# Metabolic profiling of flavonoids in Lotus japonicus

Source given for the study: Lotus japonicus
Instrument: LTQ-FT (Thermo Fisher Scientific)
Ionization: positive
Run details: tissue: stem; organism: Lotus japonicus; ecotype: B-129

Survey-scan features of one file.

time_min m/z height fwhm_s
36.49 266.2326 5.3e4 26
36.56 512.2342 4.2e4 16
36.61 580.1585 7.9e4 19
36.65 235.1805 4.3e4 96
36.65 888.2296 4.2e4 20
36.69 376.0383 1.5e5 180
36.69 290.0854 7.9e4 18
36.69 433.1065 5.0e4 16
36.73 579.1710 6.7e6 18
36.73 289.5858 6.7e5 18
36.73 725.2292 4.3e5 14
36.73 433.1132 3.4e5 16
36.73 289.5834 3.0e5 18
36.73 580.1644 2.1e5 16
36.73 871.2873 9.0e4 11
36.73 1176.3091 6.9e4 20
36.76 1179.3175 3.6e5 20
36.76 601.1531 9.7e4 26
36.76 1157.3350 4.4e4 18
36.80 1465.3909 4.2e4 16
36.84 887.2266 8.8e4 20
36.84 235.1805 4.3e4 16
36.84 618.6582 3.9e4 23
36.88 751.2450 1.2e5 14
36.88 786.2822 8.3e4 16
36.95 949.2612 5.5e4 12
36.99 721.2344 8.7e4 12
37.03 609.1819 1.6e5 13
37.03 266.2326 5.1e4 31
37.26 860.2826 2.8e5 14
37.26 865.2380 1.2e5 14
37.36 266.2326 4.4e4 10
37.40 756.2714 1.3e6 15
37.40 761.2267 4.6e5 15
37.40 1494.5093 1.3e5 13
37.40 378.1362 1.1e5 13
37.40 1347.5193 6.7e4 15
37.40 378.1323 5.1e4 13
37.40 1499.4646 5.1e4 13
37.44 721.2344 1.2e6 17
37.44 589.1920 1.1e5 15
37.44 360.6177 1.0e5 17
37.44 559.1813 7.7e4 17
37.44 271.1880 6.0e4 29
37.44 777.2017 4.9e4 15
37.44 360.6142 4.7e4 15
37.48 1225.3228 1.5e5 12
37.48 249.2060 5.8e4 10
37.48 354.1760 4.4e4 12
37.53 667.2979 1.0e5 14
37.53 266.2326 4.4e4 14
37.72 487.0850 1.4e5 33
37.76 951.1808 2.9e5 23
37.76 232.5510 1.3e5 26
37.76 948.1719 5.6e4 11
37.76 983.1175 4.9e4 16
37.79 465.1030 1.6e6 26
37.79 841.2766 9.1e5 18
37.79 863.2585 2.0e5 18
37.79 232.5516 1.4e5 16
37.79 420.6388 8.2e4 18
37.79 716.1245 6.1e4 16
37.79 466.0997 5.5e4 26
37.79 433.1132 4.7e4 16
37.79 420.6342 3.8e4 18
37.83 1269.6123 5.8e4 12
37.91 380.0324 4.5e4 51
37.99 667.2978 8.2e4 17
37.99 249.2060 6.2e4 61
38.03 376.0382 1.3e5 18
38.03 266.2326 5.2e4 48
38.08 758.2661 5.7e4 15
38.12 1121.5384 1.6e5 17
38.12 619.2028 1.2e5 19
38.12 654.2399 1.1e5 17
38.12 659.1954 6.0e4 19
38.47 484.2392 2.7e5 19
38.47 489.1946 1.0e5 19
38.52 1135.5538 5.4e5 22
38.52 1135.5129 7.3e4 22
38.52 567.7777 5.0e4 18
38.58 376.0383 1.4e5 47
38.58 1157.5363 1.1e5 21
38.58 1151.5491 8.6e4 29
38.58 989.4955 7.0e4 21
38.58 633.4003 7.0e4 14
38.58 973.5013 5.6e4 16
38.58 471.3473 5.1e4 16
38.58 266.2325 4.8e4 16
38.70 249.2061 5.7e4 39
38.74 850.2772 8.3e4 14
38.78 667.2978 9.1e5 12
38.78 689.2798 1.9e5 16
38.78 333.6493 7.3e4 12
38.82 380.0324 4.4e4 47
38.87 624.2291 2.8e5 16
38.87 589.1920 2.7e5 16
38.87 629.1846 1.2e5 16
38.87 559.1814 4.3e4 16
38.91 681.2773 4.3e4 16
38.95 519.2076 1.9e5 19
38.95 536.2342 1.6e5 19
38.95 541.1896 1.1e5 19
39.01 853.2767 1.6e5 16
39.05 376.0382 1.3e5 14
39.05 1217.4134 4.0e4 16
39.10 635.2552 1.5e5 16
39.10 670.2923 1.5e5 16
39.10 675.2476 6.2e4 13
39.23 989.4957 1.3e6 27
39.23 1011.4781 2.4e5 21
39.23 494.7486 1.2e5 27
39.23 494.7421 5.6e4 27
39.23 266.2326 4.9e4 34
39.23 667.2829 4.3e4 16
39.27 667.2979 4.5e5 16
39.27 633.4003 1.3e5 16
39.27 471.3473 8.5e4 13
39.27 827.4431 7.3e4 18
39.27 816.2929 6.4e4 16
39.27 689.2799 6.0e4 13
39.31 615.3897 5.5e4 21
39.31 793.2197 4.0e4 13
39.36 846.2670 5.0e5 16
39.36 851.2223 1.6e5 16
39.36 846.2433 6.3e4 13
39.36 829.2403 6.3e4 13
39.36 423.1341 3.9e4 16
39.40 1253.6172 1.5e6 19
39.40 959.5218 3.3e5 16
39.40 1107.5594 1.7e5 16
39.40 1275.6001 1.4e5 22
39.40 376.0383 1.4e5 44
39.40 626.8099 1.4e5 19
39.40 813.4639 1.1e5 13
39.40 626.7992 6.9e4 19
39.44 1254.1191 1.4e5 13
39.44 1091.5642 1.3e5 16
39.44 945.5061 6.1e4 16
39.44 1264.6091 5.7e4 10
39.53 235.1805 4.1e4 120
39.58 746.3084 2.4e5 14
39.58 711.2712 1.7e5 14
39.58 751.2637 1.2e5 14
39.64 729.2789 5.0e4 30
39.64 693.2394 3.9e4 14
39.68 449.1081 2.6e5 17
39.68 471.0901 5.1e4 16
39.72 271.1880 6.8e4 121
39.76 848.2979 6.2e4 17
39.85 271.1880 6.3e4 32
39.92 1124.6425 1.1e5 189
39.92 1254.6215 8.2e4 18
39.92 249.2060 6.4e4 58
39.98 266.2326 5.2e4 45
40.04 388.1604 1.5e5 16
40.04 393.1159 6.6e4 16
40.10 435.0925 2.3e5 19
40.10 756.2717 4.2e4 18
40.34 628.2241 1.8e5 16
40.34 633.1794 6.9e4 16
40.34 611.1975 6.7e4 16
40.42 449.1023 6.0e4 20
40.42 533.1293 5.4e4 13
40.46 449.1080 4.8e5 17
40.46 366.1760 9.8e4 18
40.46 471.0900 8.0e4 17
40.46 371.1314 5.1e4 14
40.50 919.1907 7.0e4 10
40.50 249.2061 6.1e4 23
40.58 376.0383 1.4e5 48
40.62 271.1880 6.7e4 31
40.62 266.2326 5.0e4 59
40.67 1139.6525 9.8e4 305
40.67 249.2060 5.5e4 11
40.67 1121.5746 4.3e4 24
40.72 844.2664 8.6e4 17
40.76 665.2824 3.1e5 17
40.76 484.2392 2.1e5 14
40.76 479.1188 1.5e5 17
40.76 376.0382 1.4e5 37
40.76 1339.6182 1.2e5 17
40.76 489.1946 8.7e4 14
40.76 959.5217 6.1e4 14
40.76 684.2504 4.1e4 11
40.81 990.5280 6.3e4 15
40.81 380.0324 4.4e4 165
40.81 617.4054 3.9e4 15
40.86 697.3086 4.2e4 19
40.91 1267.6332 1.8e5 19
40.97 859.2512 9.7e4 16
40.97 876.2776 6.4e4 16
40.97 760.3239 4.0e4 13
41.04 449.1081 2.7e5 18
41.04 1206.5910 8.6e4 28
41.04 235.1805 4.4e4 28
41.17 249.2061 6.1e4 42
41.21 817.4248 1.2e6 15
41.21 409.2162 3.5e5 12
41.21 408.7130 1.0e5 15
41.21 408.7086 5.1e4 12
41.21 266.2326 4.7e4 29
41.21 976.5483 4.0e4 15
41.25 748.2641 5.3e4 18
41.25 541.2987 4.1e4 12
41.29 697.3086 6.7e4 15
41.33 536.2343 7.1e4 15
41.33 519.2076 6.0e4 15
41.38 1119.5599 4.5e4 23
41.51 667.2983 8.3e4 17
41.51 235.1805 4.1e4 37
41.57 271.1880 7.2e4 54
41.64 1075.4974 8.2e4 21
41.64 971.3195 7.7e4 18
41.64 948.3444 4.9e4 19
41.76 700.2823 8.6e4 15
41.76 705.2378 4.8e4 15
41.83 718.2539 5.3e4 23
41.83 266.2325 4.9e4 38
41.95 748.2646 7.1e4 19
41.95 1042.3934 6.0e4 35
41.95 1007.3563 5.8e4 32
41.95 1047.3486 4.5e4 35
41.95 989.3454 4.0e4 35
42.08 249.2060 5.1e4 15
42.26 1121.5746 3.3e5 22
42.26 1121.5325 4.5e4 22
42.31 570.2396 2.0e5 19
42.31 575.1951 6.9e4 16
42.38 959.5218 6.3e4 41
42.38 419.0976 6.1e4 14
42.38 1292.5916 5.9e4 26
42.38 1143.5566 5.2e4 25
42.42 975.5168 4.5e4 18
42.46 376.0383 1.5e5 157
42.50 249.2060 5.7e4 30
42.50 718.2535 4.3e4 21
42.56 667.2980 9.3e4 18
42.64 1267.5965 2.9e5 32
42.64 1076.5280 1.2e5 19
42.64 973.5012 1.1e5 26
42.64 235.1805 4.0e4 59
42.70 1253.6172 3.3e5 19
42.70 1275.6003 4.0e4 23
42.76 670.2348 2.2e5 15
42.76 459.2228 1.4e5 18
42.76 859.3393 1.0e5 15
42.76 271.1880 6.9e4 35
42.76 675.1902 6.5e4 23
42.76 249.2061 6.5e4 35
42.83 494.2600 9.2e4 18
42.83 1289.5784 4.5e4 36
42.83 499.2154 4.2e4 14
42.83 1135.5533 4.1e4 30
42.88 1237.6222 4.3e5 18
42.88 943.5267 7.1e4 14
42.88 1259.6041 5.1e4 18
42.88 618.8123 4.0e4 18
42.88 1075.5697 3.9e4 10
42.94 886.3627 1.6e5 17
43.00 565.1193 4.6e4 17
43.10 967.3456 1.7e5 21
43.36 1092.0659 7.2e4 11
43.36 271.1880 6.9e4 23
43.36 235.1805 4.8e4 51
43.36 765.4426 4.7e4 19
43.40 783.4533 7.9e4 19
43.40 1223.6061 5.7e4 19
43.40 929.5116 5.6e4 23
43.40 439.3575 5.5e4 23
43.40 1102.5548 3.9e4 19
43.44 945.5061 3.6e5 21
43.44 1091.5262 2.3e5 21
43.44 545.7829 1.7e5 24
43.44 813.4638 1.5e5 19
43.44 1113.5462 1.4e5 28
43.44 945.4765 4.7e4 19
43.44 1410.4154 3.9e4 12
43.48 1091.5639 2.0e6 21
43.48 714.2245 4.2e5 17
43.48 959.5218 2.6e5 24
43.48 697.1981 2.0e5 17
43.48 719.1799 1.3e5 17
43.48 545.7752 9.6e4 21
43.48 363.8601 4.0e4 21
43.48 363.8566 3.9e4 17
43.52 266.2326 5.2e4 33
43.56 271.1880 7.4e4 43
43.69 1135.5535 1.9e5 20
43.69 1121.5748 6.5e4 20
43.69 1205.5593 6.4e4 23
43.73 973.5016 4.1e4 25
43.79 1105.5441 4.0e4 54
43.95 1223.5718 8.8e4 21
44.14 665.2829 7.1e4 19
44.14 235.1805 4.6e4 47
44.20 1323.6242 6.2e4 15
44.26 1207.5762 1.4e5 23
44.26 547.1453 5.9e4 19
44.33 570.2399 1.8e5 19
44.33 1075.3461 1.1e5 34
44.33 1128.3932 9.7e4 37
44.33 575.1954 7.3e4 19
44.33 1045.3355 4.4e4 32
44.39 271.1880 7.0e4 27
44.39 700.2456 5.9e4 16
44.39 1133.3487 5.9e4 37
44.39 1251.6374 4.9e4 16
44.45 433.1134 9.5e4 21
44.52 376.0383 1.6e5 47
44.52 266.2325 5.8e4 13
44.52 1093.3565 5.2e4 32
44.60 1261.5860 1.8e6 20
44.60 631.2962 7.1e5 20
44.60 630.7943 1.7e5 20
44.60 1115.5283 1.5e5 17
44.60 1099.5332 1.3e5 20
44.60 630.7836 8.6e4 20
44.60 650.2702 8.6e4 18
44.60 1272.5776 7.5e4 13
44.60 315.6486 5.6e4 20
44.60 642.2871 5.0e4 20
44.60 420.5307 3.9e4 20
44.60 420.5269 3.9e4 20
44.65 953.4749 3.7e5 18
44.65 1283.5688 1.8e5 22
44.65 1262.0881 9.4e4 13
44.65 791.4222 6.3e4 20
44.65 235.1805 5.0e4 45
44.69 777.4429 1.0e5 22
44.69 271.1880 6.7e4 11
44.73 249.2061 6.4e4 76
44.83 945.3397 1.1e5 18
44.83 980.3770 7.5e4 18
44.98 727.2089 1.4e5 18
44.98 1251.6387 1.2e5 18
44.98 249.2060 5.7e4 18
45.19 945.5062 2.4e5 22
45.19 967.4884 3.9e4 22
45.41 249.2060 5.8e4 25
45.41 235.1805 4.5e4 28
45.48 1221.5554 1.1e5 20
45.60 1251.6018 2.0e5 23
45.69 973.5018 4.8e4 28
45.73 496.2392 2.8e5 16
45.73 501.1945 1.5e5 16
45.73 479.2127 1.4e5 16
45.73 461.2020 1.2e5 16
45.73 249.2060 6.5e4 17
45.73 1120.7302 4.0e4 711
45.78 1041.4916 1.1e5 20
45.82 266.2326 5.3e4 12
45.93 647.2721 7.2e4 20
45.99 249.2059 6.1e4 18
46.12 953.4749 5.6e4 26
46.19 1261.5863 3.5e5 22
46.19 631.2963 1.4e5 18
46.19 1283.5683 4.2e4 22
46.25 249.2060 6.1e4 41
46.36 266.2326 4.9e4 41
46.60 651.3034 1.9e5 19
46.60 1105.5809 1.9e5 19
46.67 1127.5628 4.1e4 19
46.73 810.9172 1.9e5 793
46.73 376.0383 1.5e5 135
46.73 471.2204 5.4e4 19
46.73 1251.6035 3.8e4 19
47.17 563.1037 8.1e4 22
47.23 249.2060 5.6e4 45
47.23 989.3457 4.4e4 19
47.23 959.5223 4.1e4 26
47.30 266.2326 5.5e4 64
47.30 235.1805 4.2e4 106
47.36 642.2402 1.8e5 19
47.36 647.1955 6.2e4 15
47.36 625.2135 4.3e4 19
47.42 376.0383 1.5e5 45
47.54 971.3558 8.8e4 19
47.54 1006.3932 4.6e4 19
47.67 235.1805 4.8e4 26
47.73 249.2060 5.7e4 33
47.86 811.4189 8.7e4 793
47.92 649.2878 5.5e4 18
47.92 609.2685 4.3e4 731
47.98 376.0383 1.5e5 52
48.16 235.1805 4.4e4 52
48.23 271.1881 7.7e4 210
48.23 517.1346 5.7e4 22
48.23 840.3297 5.0e4 19
48.23 805.2927 5.0e4 22
48.60 249.2060 5.8e4 39
48.68 1191.5807 2.1e5 19
48.68 1213.5625 4.2e4 19
48.75 376.0382 1.4e5 19
48.98 271.1879 7.5e4 15
48.98 266.2326 5.5e4 64
49.29 1075.3456 4.7e4 22
49.36 973.5015 5.7e5 22
49.36 538.1924 1.1e5 27
49.36 521.1659 6.9e4 27
